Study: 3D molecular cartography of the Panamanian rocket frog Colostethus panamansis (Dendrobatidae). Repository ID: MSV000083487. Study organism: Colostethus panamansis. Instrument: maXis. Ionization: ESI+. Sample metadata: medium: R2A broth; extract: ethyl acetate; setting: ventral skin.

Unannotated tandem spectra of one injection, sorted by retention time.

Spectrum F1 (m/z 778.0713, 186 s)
> 10 % at m/z 157.0466	644.0115	645.0071.
≤ 10 % at m/z 156.1309	158.0533	267.0788	320.0476	401.9200	425.8594	466.8159	497.9331	504.8802	524.7563	538.0002	592.6645	626.7623	644.1122	675.7711	681.8808	715.9336.

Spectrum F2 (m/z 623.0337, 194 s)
> 10 % at m/z 351.9610	393.9706	413.9786	415.9727	455.9875	475.9952	477.9886	540.0062	541.0070	558.0175	623.0312.
≤ 10 % at m/z 287.9467	289.9422	290.9276	331.9535	353.9558	371.9676	373.9617	457.9801	478.9829.

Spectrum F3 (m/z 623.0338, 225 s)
> 10 % at m/z 331.9543	393.9698	413.9767	415.9722	455.9879	475.9928	477.9882	540.0052	541.0078	558.0168	623.0303.
≤ 10 % at m/z 125.9921	245.9374	269.9359	289.9427	290.9248	292.9214	351.9600	353.9551	457.9792	478.9838.

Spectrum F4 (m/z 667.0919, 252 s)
> 10 % at m/z 540.0046	622.0309	623.0267.

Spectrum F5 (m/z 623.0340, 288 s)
> 10 % at m/z 331.9547	393.9713	413.9767	415.9726	455.9882	475.9921	477.9895	540.0060	541.0106	558.0170	623.0327.
≤ 10 % at m/z 269.9363	287.9478	289.9435	290.9265	291.9381	333.9493	349.9639	351.9602	353.9541	391.9700	395.9680	411.9792	457.9846	559.0187.

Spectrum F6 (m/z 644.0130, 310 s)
> 10 % at m/z 149.0517	644.0193.
≤ 10 % at m/z 430.9708	493.7603	503.9111	513.7751	571.7187	582.7039	601.9930.

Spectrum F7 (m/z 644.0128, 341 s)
> 10 % at m/z 602.0340	644.0145.
≤ 10 % at m/z 149.0606	342.9579	448.8763	468.7877	472.8647	565.7183.

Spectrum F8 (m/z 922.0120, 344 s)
> 10 % at m/z 922.0140.
≤ 10 % at m/z 206.9290	286.8275	292.1849	303.9644	479.8401	575.8776	617.5694	679.6906	697.6766	757.9838.

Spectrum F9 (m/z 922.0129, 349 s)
> 10 % at m/z 922.0142.
≤ 10 % at m/z 135.0063	499.7099	538.0215	622.0297	677.9630	678.0436	719.5007	790.0179	918.5768.

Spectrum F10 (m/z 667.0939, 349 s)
> 10 % at m/z 540.0065	622.0292	623.0334.

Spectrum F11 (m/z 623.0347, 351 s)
> 10 % at m/z 331.9538	393.9715	413.9770	415.9734	455.9884	475.9951	477.9887	540.0064	541.0101	558.0162	623.0320.
≤ 10 % at m/z 125.9895	245.9360	269.9383	287.9467	289.9426	290.9265	291.9379	333.9491	351.9583	353.9512	395.9675	457.9833	478.9865.

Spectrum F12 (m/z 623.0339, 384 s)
> 10 % at m/z 331.9534	393.9689	413.9771	415.9732	455.9868	475.9936	477.9882	540.0065	541.0088	558.0146	623.0322.
≤ 10 % at m/z 287.9490	289.9431	329.9578	333.9486	351.9610	373.9654	395.9716	457.9881	478.9886.

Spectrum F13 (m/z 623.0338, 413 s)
> 10 % at m/z 331.9527	393.9705	413.9792	415.9718	455.9864	475.9919	477.9894	540.0066	541.0067	558.0167	623.0318.
≤ 10 % at m/z 125.9913	245.9377	269.9385	287.9464	289.9449	290.9274	329.9585	351.9601	352.9430	353.9565	373.9612	395.9645	416.9650	457.9792	478.9848	559.0181.

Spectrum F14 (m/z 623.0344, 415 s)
> 10 % at m/z 331.9521	393.9705	413.9791	415.9722	455.9884	475.9949	477.9898	540.0064	541.0099	558.0153	623.0313.
≤ 10 % at m/z 125.9924	269.9383	287.9460	289.9438	311.9455	329.9549	351.9591	353.9575	373.9643	395.9657	457.9848	478.9840.

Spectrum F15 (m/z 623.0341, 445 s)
> 10 % at m/z 331.9535	351.9604	393.9703	413.9753	415.9723	455.9863	475.9942	477.9901	540.0056	541.0078	558.0165	623.0317.
≤ 10 % at m/z 269.9361	287.9466	289.9411	290.9269	291.9376	311.9481	333.9483	349.9627	353.9567	373.9650	395.9674	457.9853	478.9901	559.0204.

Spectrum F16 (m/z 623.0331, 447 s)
> 10 % at m/z 331.9538	393.9690	413.9781	415.9723	455.9887	475.9947	477.9897	540.0060	541.0070	558.0168	623.0308.
≤ 10 % at m/z 269.9374	289.9443	290.9268	309.9518	329.9567	351.9588	353.9568	373.9667	395.9680	457.9845	478.9931	559.0167.

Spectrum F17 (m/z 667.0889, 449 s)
> 10 % at m/z 540.0042	622.0323	623.0384.
≤ 10 % at m/z 477.9770.

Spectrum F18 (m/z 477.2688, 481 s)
> 10 % at m/z 266.1739	294.1700	414.2150	418.1870	432.2031	433.2041	475.2458	477.2617.
≤ 10 % at m/z 145.9713	153.0584	153.1066	207.0642	214.1270	239.1487	249.0009	251.1032	291.6880	293.1848	295.1780	303.0836	305.0649	370.9860	386.1582	405.1028	414.9454	431.2046	434.2051	435.1348.

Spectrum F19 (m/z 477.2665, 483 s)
> 10 % at m/z 276.1629	294.1695	414.1904	432.2060	433.2072	477.2613.
≤ 10 % at m/z 153.1151	167.0696	191.1043	203.0763	219.0993	248.1608	292.9792	372.1440	386.1990.

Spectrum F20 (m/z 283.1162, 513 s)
> 10 % at m/z 263.9023	265.1407	281.1398	283.1165.
≤ 10 % at m/z 106.0420	111.0385	112.0783	144.0900	149.0666	178.0140	178.9803	188.1460	191.0383	204.0330	209.1097	213.0775	221.1205	226.1158	234.1880	238.0630	239.0663	241.8884	251.0767	252.9352	253.9195	256.9938	264.9184	266.1446.

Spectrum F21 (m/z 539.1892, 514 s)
> 10 % at m/z 175.0354	283.1119	297.1145	539.1871.
≤ 10 % at m/z 97.0285	137.0235	137.0585	151.0379	164.0910	181.0587	189.0924	193.0447	194.0911	211.0634	219.0802	219.0974	253.0635	255.0735	265.1514	277.0894	279.1131	281.1335	284.1560	311.1397	324.0991	337.1076	362.2199	447.1336.

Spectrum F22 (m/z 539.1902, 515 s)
> 10 % at m/z 151.0761	175.0371	189.0946	219.1007	281.1343	283.1157	283.1489	287.1235	288.1324	313.1413	331.1512	539.1887.
≤ 10 % at m/z 105.0359	137.0579	149.0531	181.0499	185.0618	197.0823	221.0639	227.1019	244.1456	255.1051	255.1225	267.1569	276.1149	292.0818	337.1008	409.0788.

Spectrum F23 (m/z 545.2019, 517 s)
> 10 % at m/z 137.0595	182.0495	271.1105	272.1158	281.1387	283.1529	297.1699	299.1053	337.1046	545.1982.
≤ 10 % at m/z 123.0435	133.0869	151.0345	161.0571	187.1107	203.0611	207.0240	211.1057	238.1204	247.0971	250.1204	294.1343	311.1528	338.1055	367.0950	382.1271	383.1530	543.2866.

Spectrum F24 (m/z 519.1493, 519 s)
> 10 % at m/z 271.1164	283.1495	519.1451.
≤ 10 % at m/z 95.0519	109.0470	133.0321	140.0692	175.0358	181.0469	181.0864	186.0716	204.1397	221.0849	225.1091	238.0966	249.0615	257.1384	272.1184	279.1121	281.1335	282.1397	285.1809	299.1253	305.0896	345.1219	365.0784	402.9193	516.3181.

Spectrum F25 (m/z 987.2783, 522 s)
> 10 % at m/z 181.0506	475.1202	505.1286	506.1334	533.1658	534.1624.
≤ 10 % at m/z 343.0989	476.1159	507.1369	535.1690	569.1980.

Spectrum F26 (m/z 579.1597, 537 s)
> 10 % at m/z 267.1568	268.1635	301.0714	337.1045	338.1029.
≤ 10 % at m/z 120.9662	201.0985	220.0802	263.0798	265.1095	265.1448	271.0953	283.1543	289.1002	297.1262	299.1438	302.0674	309.1413	316.1762	321.1001	321.1419	335.1418	337.1579	339.1501	344.0212	365.1376	371.1400	577.3574.

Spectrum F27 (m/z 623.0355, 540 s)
> 10 % at m/z 331.9518	393.9713	413.9774	415.9718	455.9885	475.9923	477.9880	540.0068	541.0086	558.0153	623.0314.
≤ 10 % at m/z 125.9933	269.9363	287.9475	289.9438	290.9264	291.9383	311.9441	333.9500	351.9599	353.9552	373.9657	391.9754	394.9701	395.9655	411.9792	457.9843	478.9797.

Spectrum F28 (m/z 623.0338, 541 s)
> 10 % at m/z 393.9702	413.9754	415.9717	455.9846	475.9907	477.9865	540.0038	558.0149	623.0306.
≤ 10 % at m/z 269.9353	287.9468	289.9407	291.9398	329.9563	331.9518	333.9454	351.9579	373.9623	395.9644	457.9810	478.9863	541.0093.

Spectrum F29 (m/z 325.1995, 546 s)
> 10 % at m/z 121.1021	325.1973.
≤ 10 % at m/z 110.0840	122.0702	123.0810	135.0827	137.0567	137.0932	148.1020	149.0583	151.1107	157.0984	158.0194	163.0735	163.1269	174.9850	190.0687	207.1169	210.0652	221.1165	243.0294	245.0275	245.0695	263.0942	269.2074	305.1723	323.1759	323.2413.

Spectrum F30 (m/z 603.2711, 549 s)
> 10 % at m/z 227.0575	245.0688	263.0793	281.0900	415.1640	416.1680	433.1727.
≤ 10 % at m/z 264.0844.

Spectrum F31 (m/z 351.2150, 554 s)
> 10 % at m/z 145.1059	333.2042	349.2010	351.2111.
≤ 10 % at m/z 111.0406	115.0775	117.0872	124.0767	125.0987	132.1031	143.0706	151.0211	163.0563	169.0004	177.0910	181.1215	189.0992	191.1028	209.0374	209.1306	227.0591	251.1235	276.1259	308.1378	331.1930	334.2069	335.1815	349.1655.

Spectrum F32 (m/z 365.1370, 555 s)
> 10 % at m/z 95.0492	123.0473	125.0118	127.1489	139.1003	149.0998	165.1274	167.0734	167.0989	171.1143	174.0731	174.9951	197.0085	221.1151	222.0856	225.1338	235.1363	259.0935	271.1387	277.1765	279.1245	299.0567	309.1677	310.2125	332.1773	349.1991	363.1769	365.1421.

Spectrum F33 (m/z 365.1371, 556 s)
> 10 % at m/z 95.0859	97.0659	105.0320	143.0735	147.0477	147.0769	163.0760	171.0681	175.1188	193.0792	203.0681	219.1412	235.1324	243.0999	251.1165	255.0966	273.0976	279.1598	280.1909	291.1932	322.1467	329.2258	332.2546	345.1742	347.1823	349.1967	350.2032	365.1375.

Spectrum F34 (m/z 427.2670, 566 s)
> 10 % at m/z 425.2442	427.2654.
≤ 10 % at m/z 95.0564	95.0835	109.0638	123.0797	145.1032	150.0628	163.1140	166.0732	182.0931	183.0620	198.1551	209.1528	211.0975	212.0895	221.1557	229.1425	231.0634	237.0564	245.1364	249.1455	267.1225	269.1418	298.1588	329.2211	375.2102	425.2066.

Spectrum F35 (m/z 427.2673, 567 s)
> 10 % at m/z 427.2659.
≤ 10 % at m/z 123.0757	135.0812	145.1006	149.0615	162.0963	167.1060	189.1217	191.0261	207.1035	209.0801	211.0915	212.1092	225.1095	233.0670	248.1607	249.1427	267.1195	280.1863	283.1031	285.1376	287.9001	316.1880	372.0629	412.2809	425.1694	425.2150	425.2495.

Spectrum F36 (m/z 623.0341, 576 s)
> 10 % at m/z 331.9538	393.9726	415.9736	455.9874	475.9930	477.9868	540.0055	541.0128	558.0150	623.0327.
≤ 10 % at m/z 247.9310	269.9387	289.9409	290.9271	329.9588	351.9588	352.9439	395.9649	411.9836	413.9765	457.9860	478.9871	559.0238.

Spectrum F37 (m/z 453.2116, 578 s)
> 10 % at m/z 451.2655	453.2108.
≤ 10 % at m/z 97.0344	135.1140	165.0890	171.1166	178.1255	193.1173	207.1023	209.0777	211.0882	220.0895	229.1190	239.0868	245.1360	251.1251	254.2289	265.0977	266.2623	268.1319	283.2456	335.1819	357.2021	375.2093	392.2148	434.3337	450.2437	451.0015.

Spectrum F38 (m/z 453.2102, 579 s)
> 10 % at m/z 451.2666	453.2095.
≤ 10 % at m/z 101.0491	121.1023	127.0706	133.1007	170.1030	189.1260	199.1029	207.1081	209.0787	221.1124	227.1338	233.1035	246.1454	265.1024	268.2390	282.2533	335.1779	336.1936	377.1967	396.2538	433.2352	434.2181	435.2058	450.2471	450.2734	451.2227.

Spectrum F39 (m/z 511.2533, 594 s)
> 10 % at m/z 105.0350	175.1108	181.0811	185.1331	233.1875	239.0910	249.1469	253.0847	261.1110	262.1114	509.2693	509.3176	511.2494.
≤ 10 % at m/z 114.0832	136.0718	169.0623	169.1016	207.1086	237.0937	239.1638	245.1324	267.1150	271.1234	334.2076	393.2171	425.2485	451.1989	453.2500.

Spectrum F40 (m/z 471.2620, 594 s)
> 10 % at m/z 233.0785	261.1097	262.1116.
≤ 10 % at m/z 121.1004	127.1147	133.0653	146.0185	147.1278	158.1079	161.0942	190.0469	197.0225	215.0182	223.1322	227.1231	233.1152	237.0105	261.1514	263.1611	270.1527	271.1617	275.1696	291.0698	295.1721	318.1708	353.1016	384.1106	437.2433.

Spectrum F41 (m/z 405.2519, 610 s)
> 10 % at m/z 214.1199	215.1227	232.1314.

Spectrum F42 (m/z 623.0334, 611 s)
> 10 % at m/z 393.9713	413.9763	415.9706	455.9866	475.9935	477.9903	540.0063	541.0104	558.0173	623.0312.
≤ 10 % at m/z 269.9359	287.9453	289.9464	331.9550	333.9493	351.9611	353.9542	373.9637	395.9684	456.9896	457.9869	478.9932	621.3958.

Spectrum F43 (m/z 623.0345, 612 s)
> 10 % at m/z 331.9534	351.9598	393.9702	413.9756	415.9725	455.9855	475.9919	477.9887	540.0049	541.0042	558.0164	623.0342.
≤ 10 % at m/z 125.9922	247.9311	268.9875	287.9477	289.9422	290.9270	333.9484	353.9519	371.9666	395.9631	411.9828	457.9804	478.9868	621.3943.

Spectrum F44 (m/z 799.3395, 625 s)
> 10 % at m/z 237.1657	297.1870	679.2920	739.3209	740.3155	799.3372.
≤ 10 % at m/z 119.0839	145.1029	157.0982	167.0820	209.1294	239.1675	265.2469	298.1869	357.2088	358.2062	379.1518	413.2733	439.2115	499.2270	559.2468	619.2687	680.2907	737.2793	741.3148	797.3043	797.4313	797.4823.

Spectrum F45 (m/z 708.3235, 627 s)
> 10 % at m/z 266.1894	588.2769	648.2992	649.2994	708.3196.
≤ 10 % at m/z 169.1023	173.0793	183.1158	184.0717	184.1222	267.1960	271.1677	326.2056	365.1342	365.2056	383.2035	395.2062	408.2158	409.1635	409.2192	468.2385	528.2520	589.2830	650.3159	705.2142	705.3927	705.4288	706.4423.

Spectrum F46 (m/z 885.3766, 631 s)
> 10 % at m/z 437.1910	469.2382	825.3542	826.3608	885.3744.
≤ 10 % at m/z 119.0856	157.1002	165.0842	323.2017	383.2171	413.2889	438.1946	467.2141	467.2588	468.3049	470.2513	471.2355	473.2491	473.2868	504.2641	510.2356	585.2665	705.3052	765.3317	766.3313	823.3893	827.3470	883.4456.

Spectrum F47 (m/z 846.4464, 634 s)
> 10 % at m/z 119.0853	120.0906	135.0806	147.0658	281.1397	415.2128	416.2193	437.1925.
≤ 10 % at m/z 133.0691	136.0822	277.2122	345.1643	368.1806	417.2196	423.1728	428.2617	429.2702	431.2198	432.2392	433.2196	433.2614	435.1885	437.2565	437.2900	438.2066	521.3080	843.4196	844.4261.

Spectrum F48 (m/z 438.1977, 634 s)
> 10 % at m/z 276.1585	435.2610	436.2733	438.1952.
≤ 10 % at m/z 108.0918	123.0813	133.0993	137.0707	139.1096	141.0934	149.0997	161.1449	167.0791	174.0953	177.1161	203.1444	205.1626	211.0460	225.1633	229.1216	243.0989	277.2166	306.1329	317.2017	369.2469	401.2509	435.2988	435.3357.

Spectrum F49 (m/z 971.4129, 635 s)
> 10 % at m/z 911.3900	912.3831	971.4070.
≤ 10 % at m/z 151.1213	161.0952	169.1025	229.1399	289.2050	349.2123	383.1764	409.2335	411.2701	437.1954	438.2022	469.2524	470.2682	471.2935	523.2861	545.2748	553.3441	557.1608	731.3450	851.3536	852.3912	911.4536	913.3984	967.4364	969.4017.

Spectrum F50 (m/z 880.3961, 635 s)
> 10 % at m/z 820.3742	821.3840	880.3957.
≤ 10 % at m/z 131.0837	133.0995	195.1161	235.1457	318.2231	323.1978	337.2075	378.2403	379.2575	383.2218	437.1935	439.2681	460.2465	465.2884	479.2525	497.2626	498.2929	580.2928	640.3024	700.3188	760.3573	761.3618	822.3745	877.5260	878.5010.

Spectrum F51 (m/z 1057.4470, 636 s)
> 10 % at m/z 997.4268	1057.4507.
≤ 10 % at m/z 118.0809	137.1117	195.1088	369.1656	402.3282	435.2532	436.2648	442.2693	453.2667	495.2740	496.2856	497.2701	555.2873	556.3102	556.3473	571.2542	615.3223	633.4361	673.3276	937.4077	998.4102	998.4708	999.4253	1053.4766	1055.4427	1055.5515.
